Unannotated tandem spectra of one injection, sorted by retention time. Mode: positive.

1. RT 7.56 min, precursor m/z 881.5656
158.9792 19
201.0380 24
286.0820 16
301.0875 24
313.2754 19
364.4024 15
395.3721 25
497.3026 29
679.3970 28
794.4420 18
809.7485 16
877.4837 33
878.5349 19
879.5055 100

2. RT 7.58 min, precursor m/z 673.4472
164.9222 55
181.0461 57
304.2459 55
313.2800 73
343.2846 63
350.1386 59
396.2301 61
412.2069 60
441.2667 67
495.3710 78
541.3766 100
584.9163 67
671.3888 94
671.5180 73

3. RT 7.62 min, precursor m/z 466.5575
116.0699 60
141.0909 52
194.9376 58
225.0581 49
234.1843 87
265.1950 58
315.1629 55
336.1548 52
399.1896 49
429.1208 49
434.2305 54
452.3523 49
463.2835 51
464.3091 100

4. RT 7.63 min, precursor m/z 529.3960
90.9764 70
144.0893 65
149.0975 67
175.0746 55
246.1816 55
291.1591 68
296.2021 57
357.1310 82
360.2097 100
364.1364 54
411.7576 65
432.3126 61
499.3129 52
519.7430 54

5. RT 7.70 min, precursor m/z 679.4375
145.0581 6
185.0403 7
205.0858 15
239.2339 12
313.2770 26
314.2755 6
323.1460 7
423.1618 29
497.3083 100
498.3116 26
499.3211 10
515.4648 7
677.4406 7
677.4717 6

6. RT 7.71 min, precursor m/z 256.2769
100.9566 57
147.0829 71
156.8861 63
172.9615 63
178.9207 62
189.1581 63
195.9165 78
201.9330 60
207.7939 75
222.1301 82
228.1368 77
237.1437 100
252.1172 78
254.1686 57

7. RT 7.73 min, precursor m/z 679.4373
158.9711 8
205.0839 44
235.1313 8
259.0778 10
313.2737 39
350.2037 9
423.1653 30
479.3719 10
497.3080 100
498.3122 28
499.3156 20
517.3446 9
677.4807 12
677.8447 8

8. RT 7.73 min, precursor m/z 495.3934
142.9423 36
165.0993 48
179.1759 37
226.9549 46
288.9250 37
313.2723 75
314.2811 37
341.6700 45
424.6875 40
451.7541 36
476.8067 37
477.3610 100
477.4761 40
478.3633 43

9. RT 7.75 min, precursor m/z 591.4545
411.3623 100
412.3655 36
413.3675 5
429.3718 11
430.3764 8
432.7626 2
589.4047 4

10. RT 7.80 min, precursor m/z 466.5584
221.1317 24
237.1466 26
279.0843 23
285.2239 24
339.2877 32
374.8191 29
419.3050 25
423.3279 26
429.8250 29
430.0477 24
446.3063 51
463.2752 26
464.2480 26
464.3082 100

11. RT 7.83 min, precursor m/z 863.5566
206.1192 27
226.9579 41
313.2715 35
430.9314 30
497.2025 28
497.3047 37
539.3939 30
639.3775 38
662.4642 29
763.4271 36
859.4995 27
860.4686 73
860.5215 31
861.4896 100

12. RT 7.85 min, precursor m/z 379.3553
128.0634 31
141.0703 31
142.9449 31
157.1001 100
158.1058 31
159.1169 61
160.1230 31
185.1322 39
199.1547 32
244.1749 34
338.1965 32
365.2454 36
377.1774 51
377.3136 53

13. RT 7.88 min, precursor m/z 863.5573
313.2781 66
314.2761 40
389.2049 27
393.2794 27
497.3022 100
498.3103 36
609.2873 27
749.4405 43
793.8809 35
817.5733 28
859.4545 32
860.4619 41
860.5341 37
861.4894 80

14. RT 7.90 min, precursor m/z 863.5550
134.0826 41
294.9395 36
313.2762 45
314.3046 36
389.1880 43
391.1968 33
412.3185 33
497.3009 100
569.3353 44
674.8845 38
723.3909 67
860.5479 37
861.4271 48
861.5006 93

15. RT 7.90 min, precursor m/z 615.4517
133.1029 39
157.1029 39
203.0531 95
208.1180 38
291.2334 40
345.1180 39
400.0321 45
434.2089 59
440.7594 53
563.4598 42
596.3988 45
612.3104 42
612.4040 65
613.3356 100

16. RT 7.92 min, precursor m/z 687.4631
109.1056 32
233.9830 48
271.0919 37
313.2713 45
338.1527 32
339.2989 64
504.3710 44
505.3729 33
647.4732 32
683.3844 40
683.4289 34
684.3967 37
684.4474 100
685.4205 45

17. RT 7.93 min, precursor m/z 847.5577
201.0800 27
243.0849 43
313.2763 76
315.1043 35
373.2000 33
497.3065 92
498.3172 30
569.3270 100
570.3275 35
574.8715 24
594.8014 30
665.4784 31
845.4850 70
845.5325 27

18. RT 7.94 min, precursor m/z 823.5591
141.0916 24
213.1342 9
215.1042 17
297.1851 14
313.1779 16
313.2747 81
314.2766 13
476.3300 8
627.4585 32
628.4578 10
643.4592 9
645.4733 100
646.4733 16
647.4770 13

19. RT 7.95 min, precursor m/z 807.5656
141.0910 15
197.1329 14
257.2483 13
313.1779 27
313.2728 58
314.2833 26
389.2427 13
475.3186 12
609.4586 12
623.4418 13
625.4471 30
627.4651 21
645.4667 100
646.4761 26

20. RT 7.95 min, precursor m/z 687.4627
145.0966 44
171.1011 46
203.0546 41
278.2413 42
353.2912 55
362.9302 42
394.2003 41
450.7034 52
459.8311 41
513.3775 42
555.3902 62
616.4176 49
684.4384 100
685.4509 67

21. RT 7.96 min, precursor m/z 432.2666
98.0334 47
158.9958 70
206.0711 61
261.0819 100
271.1021 46
313.2722 47
371.1511 71
389.1625 47
408.1780 95
413.3394 46
415.2578 47
428.1734 46
429.3181 62
430.4037 48

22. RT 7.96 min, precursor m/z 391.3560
141.0933 40
149.0237 100
149.1317 42
157.1013 84
163.1406 42
167.0264 37
179.8110 39
223.1458 38
249.0686 44
249.1346 46
331.2262 38
333.2354 37
352.2187 43
369.7011 42

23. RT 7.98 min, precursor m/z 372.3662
111.1164 24
116.0699 22
149.1316 25
153.0914 22
190.1694 25
280.1595 21
329.1219 29
349.1519 26
349.6913 21
352.1998 19
353.1751 17
354.3387 100
355.3342 25
370.3466 23

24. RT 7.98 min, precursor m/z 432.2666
109.1037 38
125.9547 45
178.0914 46
352.1326 42
353.1423 54
371.1521 65
372.1472 46
389.1674 54
392.1997 41
423.7382 46
429.8670 40
430.2235 100
430.3343 40
430.7310 67

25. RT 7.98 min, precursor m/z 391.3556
107.0888 37
149.0198 31
149.1340 31
157.1012 100
171.1192 33
172.1227 31
209.1386 31
250.1719 31
287.7233 33
303.1391 41
360.2701 32
364.8278 38
389.2657 38
389.3181 36

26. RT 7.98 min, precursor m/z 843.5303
137.0597 14
141.0932 15
313.2751 60
314.2748 16
315.1051 25
373.2002 25
475.3254 13
497.3083 100
498.3098 44
569.3297 37
591.2784 20
592.2809 14
685.4666 15
841.5132 14

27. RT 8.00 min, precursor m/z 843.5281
184.0712 39
313.2726 93
314.2773 20
315.1065 23
369.1563 36
373.1972 28
475.3302 20
497.3090 100
498.3088 32
569.3257 28
570.3379 23
645.4669 21
661.4583 29
679.4809 24

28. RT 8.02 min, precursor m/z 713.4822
201.1674 67
236.1335 69
288.9323 54
289.7040 56
301.1672 64
313.2718 100
314.2798 67
440.8973 59
457.2137 59
497.3030 67
498.3123 89
600.9166 66
640.9230 60
711.4208 87

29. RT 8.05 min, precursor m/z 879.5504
184.0772 46
285.2515 53
301.1084 42
313.2731 93
440.2593 38
475.3261 56
497.3131 100
613.3583 75
615.3694 49
625.3672 45
740.3768 45
875.5382 46
876.5472 38
877.4995 55

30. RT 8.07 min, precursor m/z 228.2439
115.9670 30
119.0860 28
126.9571 32
128.9502 28
137.1343 29
153.0963 34
158.9650 28
163.9406 29
178.9448 33
186.9570 100
187.9233 28
195.0959 26
204.9728 26
226.1608 33

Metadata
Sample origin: Cyanobacteria
MS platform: maXis
Preparation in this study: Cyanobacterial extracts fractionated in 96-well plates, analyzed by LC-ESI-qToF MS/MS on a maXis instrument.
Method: LC-ESI-qToF MS/MS, maXis
Project: Cyanobacteria
